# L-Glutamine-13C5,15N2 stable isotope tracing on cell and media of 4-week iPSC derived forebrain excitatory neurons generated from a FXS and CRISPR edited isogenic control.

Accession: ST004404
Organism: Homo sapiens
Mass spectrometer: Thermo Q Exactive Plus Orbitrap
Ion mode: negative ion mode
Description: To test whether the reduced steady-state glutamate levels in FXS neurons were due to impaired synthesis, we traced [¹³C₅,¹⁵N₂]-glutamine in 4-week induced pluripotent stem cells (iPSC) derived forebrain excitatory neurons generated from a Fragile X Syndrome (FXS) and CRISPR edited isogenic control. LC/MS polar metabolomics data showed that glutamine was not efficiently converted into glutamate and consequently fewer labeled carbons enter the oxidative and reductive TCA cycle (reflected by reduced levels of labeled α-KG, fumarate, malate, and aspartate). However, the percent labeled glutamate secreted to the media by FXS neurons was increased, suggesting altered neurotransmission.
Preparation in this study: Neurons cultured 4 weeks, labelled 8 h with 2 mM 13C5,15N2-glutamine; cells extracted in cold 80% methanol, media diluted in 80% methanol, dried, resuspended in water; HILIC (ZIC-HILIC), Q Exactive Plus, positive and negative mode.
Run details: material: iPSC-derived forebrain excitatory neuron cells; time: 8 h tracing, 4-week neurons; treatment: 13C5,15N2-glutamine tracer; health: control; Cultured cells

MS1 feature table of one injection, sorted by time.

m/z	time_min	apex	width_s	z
120.900	2.48	1.7e5	14	-
386.209	2.48	1.6e5	5	1
227.560	2.48	1.6e5	6	-
158.027	2.48	1.5e5	9	-
268.098	2.48	1.4e5	6	2
144.045	2.48	1.2e5	17	-
196.097	2.48	9.4e4	9	-
330.569	2.48	9.1e4	6	-
187.081	2.48	7.8e4	68	-
128.071	2.51	1.1e5	19	-
521.141	2.51	7.0e4	7	1
315.135	2.51	6.4e4	17	1
202.108	2.51	6.2e4	16	-
450.171	2.51	8.7e4	11	-
516.155	2.53	1.5e5	26	-
149.035	2.53	1.2e5	29	-
549.132	2.53	1.2e5	14	-
185.046	2.53	8.8e4	12	-
576.151	2.56	2.4e5	33	1
453.134	2.56	1.0e5	15	1
84.019	2.56	7.3e4	7	-
513.187	2.56	6.6e4	38	-
84.044	2.56	6.3e4	13	-
140.034	2.56	6.2e4	6	-
134.006	2.58	8.6e4	17	-
140.071	2.58	6.9e4	49	-
151.039	2.58	6.1e4	12	-
160.896	2.60	1.6e5	14	-
180.033	2.60	1.2e5	22	-
131.070	2.60	5.6e4	13	-
164.890	2.60	5.6e4	12	-
398.087	2.63	3.9e5	41	1
117.020	2.63	1.9e5	12	-
230.105	2.63	1.5e5	3	-
242.105	2.63	1.0e5	4	-
125.023	2.63	9.1e4	22	-
151.070	2.63	7.4e4	9	-
162.055	2.63	6.4e4	59	-
231.088	2.63	6.3e4	4	-
146.046	2.63	6.3e4	7	-
137.054	2.63	6.0e4	17	-
415.095	2.65	1.5e5	35	-
193.069	2.65	7.3e4	20	-
149.000	2.68	1.2e5	13	-
158.060	2.68	1.0e5	27	-
117.019	2.70	1.4e5	6	-
227.107	2.70	9.2e4	10	-
372.063	2.70	8.4e4	14	-
192.077	2.70	7.8e4	14	-
207.088	2.70	6.5e4	22	-
231.100	2.70	5.8e4	4	-
99.044	2.72	6.4e4	22	-
371.060	2.73	3.7e5	16	-
172.991	2.75	2.2e5	13	-
187.073	2.75	1.0e5	36	-
220.084	2.75	6.7e4	7	-
139.061	2.75	5.7e4	42	-
106.980	2.75	5.7e4	33	-
172.957	2.77	1.2e5	29	-
305.024	2.82	9.5e4	16	1
241.073	2.82	7.6e4	22	-
208.062	2.82	7.0e4	22	-
117.020	2.85	1.4e5	6	-
162.959	2.87	8.9e4	29	-
227.105	2.87	6.2e4	6	-
160.070	2.89	8.2e4	30	-
345.088	2.90	8.7e4	19	-
204.124	2.92	8.9e4	20	-
84.044	2.92	7.6e4	39	-
232.119	2.94	1.3e5	38	-
159.056	2.94	1.2e5	13	-
356.077	2.94	1.1e5	46	-
94.040	2.94	9.6e4	36	-
115.014	2.94	9.4e4	13	-
84.019	2.94	6.6e4	13	-
141.030	2.94	6.2e4	35	-
178.073	2.97	7.9e4	26	-
205.092	2.97	7.3e4	36	-
72.008	2.97	7.0e4	23	-
156.066	2.97	6.6e4	55	-
119.035	2.97	6.0e4	22	-
172.097	2.99	1.1e5	48	-
227.106	2.99	7.9e4	26	-
124.014	2.99	6.0e4	9	-
100.998	3.01	7.9e4	15	-
102.063	3.01	7.4e4	29	-
137.054	3.01	6.0e4	12	-
168.049	3.01	5.9e4	13	-
107.060	3.01	5.8e4	41	-
172.040	3.04	2.0e5	25	-
106.048	3.04	1.2e5	39	-
223.073	3.04	1.1e5	23	-
252.101	3.04	1.0e5	7	-
179.093	3.04	8.5e4	13	-
264.101	3.04	7.7e4	16	-
71.013	3.04	7.0e4	10	-
286.096	3.04	6.7e4	4	-
241.121	3.04	6.4e4	12	-
278.116	3.04	6.3e4	7	-
198.954	3.04	6.0e4	16	-
188.082	3.04	5.7e4	12	-
238.085	3.04	5.7e4	4	-
333.092	3.04	9.1e4	6	-
176.522	3.06	1.5e5	17	-
415.024	3.07	8.6e4	19	-
729.089	3.09	3.0e5	14	-
367.028	3.09	7.1e4	9	-
376.035	3.09	9.2e4	16	-
146.054	3.11	2.0e5	71	-
117.020	3.11	1.8e5	9	-
148.062	3.11	1.3e5	71	-
649.176	3.11	9.9e4	18	-
149.082	3.11	9.2e4	65	-
106.044	3.11	7.0e4	22	-
151.039	3.11	7.0e4	43	-
137.054	3.11	7.0e4	7	-
180.041	3.11	6.3e4	42	-
226.109	3.12	7.2e4	29	-
375.031	3.13	3.7e5	18	-
123.019	3.13	2.4e5	134	-
243.100	3.13	1.3e5	32	-
241.084	3.13	1.2e5	52	-
224.094	3.13	1.1e5	32	-
108.032	3.13	1.0e5	29	-
118.004	3.13	9.0e4	69	-
153.066	3.13	8.2e4	39	-
253.084	3.13	7.9e4	16	-
155.045	3.13	7.5e4	59	-
230.068	3.13	7.3e4	32	-
119.048	3.13	7.2e4	19	-
164.057	3.13	6.5e4	9	-
189.089	3.13	6.5e4	14	-
84.019	3.13	6.2e4	17	-
170.072	3.13	6.1e4	9	-
134.054	3.13	6.0e4	13	-
253.121	3.13	5.9e4	29	-
226.085	3.13	5.7e4	7	-
107.037	3.16	1.4e5	9	-
730.092	3.16	1.2e5	16	1
96.044	3.16	8.5e4	150	-
353.067	3.16	7.8e4	14	-
352.042	3.16	6.3e4	16	-
144.045	3.18	1.8e5	17	-
117.020	3.18	1.6e5	4	-
135.011	3.18	1.4e5	27	-
115.029	3.18	1.4e5	71	-
267.100	3.18	7.5e4	10	-
564.138	3.18	6.4e4	19	-
130.929	3.21	9.2e4	16	-
151.070	3.21	6.7e4	38	-
139.014	3.21	5.9e4	10	-
215.068	3.21	5.9e4	10	-
82.945	3.23	1.9e5	17	-
84.942	3.23	1.2e5	14	-
574.159	3.23	6.5e4	25	-
185.118	3.23	5.8e4	39	-
494.217	3.25	1.5e5	18	-
423.124	3.28	1.0e5	36	-
412.156	3.28	7.8e4	20	-
158.027	3.28	6.3e4	7	-
286.089	3.28	1.5e5	11	-
572.194	3.30	4.3e5	14	-
76.003	3.30	2.3e5	13	-
96.008	3.30	2.2e5	193	-
135.067	3.30	2.2e5	74	-
228.089	3.30	2.1e5	23	-
174.078	3.30	2.0e5	72	-
117.020	3.30	1.8e5	7	-
100.998	3.30	1.7e5	6	-
237.089	3.30	1.6e5	32	-
140.046	3.30	1.5e5	71	-
104.024	3.30	1.4e5	30	-
151.062	3.30	1.3e5	80	-
76.987	3.30	1.1e5	29	-
125.071	3.30	1.0e5	120	-
123.066	3.30	8.5e4	64	-
180.547	3.30	8.0e4	9	-
190.062	3.30	8.0e4	75	-
146.046	3.30	7.6e4	29	-
244.084	3.30	7.6e4	23	-
220.084	3.30	7.0e4	24	-
168.077	3.30	6.6e4	42	-
164.065	3.30	6.4e4	35	-
240.100	3.30	6.2e4	14	-
217.084	3.30	6.2e4	6	-
178.073	3.30	6.1e4	16	-
231.100	3.30	5.7e4	22	-
110.071	3.30	5.7e4	35	-
573.186	3.31	1.2e5	16	-
275.068	3.33	7.4e4	20	-
126.019	3.33	6.7e4	81	-
593.173	3.35	3.0e5	12	1
137.082	3.35	1.0e5	16	-
246.103	3.35	9.7e4	17	-
454.112	3.35	6.0e4	39	1
147.055	3.37	1.1e5	68	-
229.084	3.37	1.1e5	17	-
165.077	3.40	4.6e5	23	-
108.056	3.40	3.9e5	90	-
84.008	3.40	3.0e5	195	-
